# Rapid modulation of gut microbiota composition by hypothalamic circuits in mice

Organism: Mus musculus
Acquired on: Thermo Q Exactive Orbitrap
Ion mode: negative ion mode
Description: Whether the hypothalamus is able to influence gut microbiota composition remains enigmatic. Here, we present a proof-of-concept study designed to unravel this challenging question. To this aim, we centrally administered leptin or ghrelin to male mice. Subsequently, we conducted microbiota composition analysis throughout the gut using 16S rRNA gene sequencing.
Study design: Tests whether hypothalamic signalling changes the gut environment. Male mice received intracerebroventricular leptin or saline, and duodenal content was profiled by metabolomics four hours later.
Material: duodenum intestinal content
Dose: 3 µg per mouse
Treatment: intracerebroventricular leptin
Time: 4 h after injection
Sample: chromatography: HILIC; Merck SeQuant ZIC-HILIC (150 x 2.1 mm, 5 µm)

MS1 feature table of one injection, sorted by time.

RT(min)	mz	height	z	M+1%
7.99	258.0561	1.4e5	-	-
7.99	431.2331	8.9e4	-	-
7.99	146.9398	8.7e4	-	-
7.99	174.0417	7.9e4	-	-
7.99	114.0208	7.7e4	-	-
7.99	109.0420	5.9e4	-	-
7.99	143.0361	5.7e4	-	-
7.99	178.0520	5.6e4	-	-
7.99	221.0306	5.0e4	-	-
7.99	141.9249	3.9e4	-	-
7.99	192.0676	3.9e4	-	-
8.04	155.0110	5.5e5	-	-
8.04	220.0832	4.9e5	-	-
8.04	135.0321	4.8e5	1	8
8.04	119.0362	3.6e5	-	-
8.04	131.0726	7.2e4	-	-
8.04	357.1419	7.0e4	-	-
8.04	132.0137	6.8e4	-	-
8.04	118.0061	5.8e4	-	-
8.04	325.2387	4.4e4	-	-
8.04	499.2923	3.2e4	-	-
8.10	471.2822	8.0e4	1	32
8.15	411.2612	2.0e5	-	-
8.15	150.0241	1.6e5	-	-
8.15	210.0704	3.8e4	-	-
8.15	78.9863	2.7e4	-	-
8.21	261.1241	5.6e5	-	-
8.21	524.2982	2.6e5	-	-
8.21	348.1931	1.9e5	-	-
8.21	496.3128	6.3e4	-	-
8.21	417.2180	5.3e4	-	-
8.27	225.0621	5.4e5	1	7
8.27	179.0570	5.2e5	-	-
8.27	256.0938	2.0e5	1	13
8.27	272.1249	1.1e5	-	-
8.27	346.1987	9.4e4	-	-
8.27	161.0470	6.1e4	-	-
8.27	463.2564	2.4e4	-	-
8.32	397.2458	8.0e5	1	20
8.32	344.2192	6.4e5	1	19
8.32	174.0999	5.7e5	-	-
8.32	358.1985	3.7e5	-	-
8.32	514.3238	3.0e5	-	-
8.32	441.2719	2.9e5	-	-
8.32	210.0778	2.7e5	-	-
8.32	378.2037	1.1e5	-	-
8.37	332.1650	4.8e5	-	-
8.37	293.1505	4.4e5	-	-
8.37	372.2142	3.9e5	-	-
8.37	539.3186	1.9e5	-	-
8.37	429.2720	1.7e5	1	26
8.37	262.1287	1.0e5	-	-
8.37	429.2181	8.9e4	-	-
8.37	484.3135	8.0e4	-	-
8.37	542.3182	5.8e4	-	-
8.43	334.1771	5.2e5	-	-
8.43	592.2253	2.5e5	-	-
8.43	182.0124	1.4e5	-	-
8.48	248.1140	4.9e5	-	-
8.48	412.2201	3.5e5	-	-
8.48	188.0935	3.3e5	-	-
8.48	144.1040	3.3e5	-	-
8.48	440.2514	2.6e5	-	-
8.48	778.5629	2.2e5	1	33
8.48	656.3996	1.3e5	-	-
8.48	455.2480	1.1e5	-	-
8.48	348.1771	9.6e4	-	-
8.48	140.0113	8.7e4	-	-
8.48	528.2816	7.7e4	-	-
8.48	488.2533	4.3e4	-	-
8.53	492.3135	9.0e5	-	-
8.53	184.0753	8.7e5	1	7
8.53	238.1299	5.4e5	-	-
8.53	449.2043	4.0e5	-	-
8.53	137.1057	2.8e5	-	-
8.53	195.1012	2.3e5	-	-
8.53	276.0174	1.9e5	-	-
8.53	567.3517	1.8e5	-	-
8.53	358.2180	1.3e5	-	-
8.53	313.1769	9.1e4	-	-
8.53	229.0037	9.0e4	-	-
8.53	406.1980	7.2e4	-	-
8.53	91.0138	5.5e4	-	-
8.53	312.1925	4.0e4	-	-
8.53	181.0375	3.8e4	-	-
8.58	220.0830	6.6e5	-	-
8.58	132.9931	4.2e5	-	-
8.58	209.0673	4.2e5	-	-
8.58	211.0940	3.7e5	-	-
8.58	427.2562	3.7e5	-	-
8.58	120.0137	2.7e5	-	-
8.58	166.9947	2.1e5	-	-
8.58	101.0254	1.8e5	-	-
8.58	527.3187	1.2e5	-	-
8.58	90.9937	9.8e4	-	-
8.58	128.9609	7.1e4	-	-
8.58	453.3054	5.6e4	-	-
8.58	138.0321	5.5e4	-	-
8.58	327.2332	5.4e4	-	-
8.58	94.0053	4.8e4	-	-
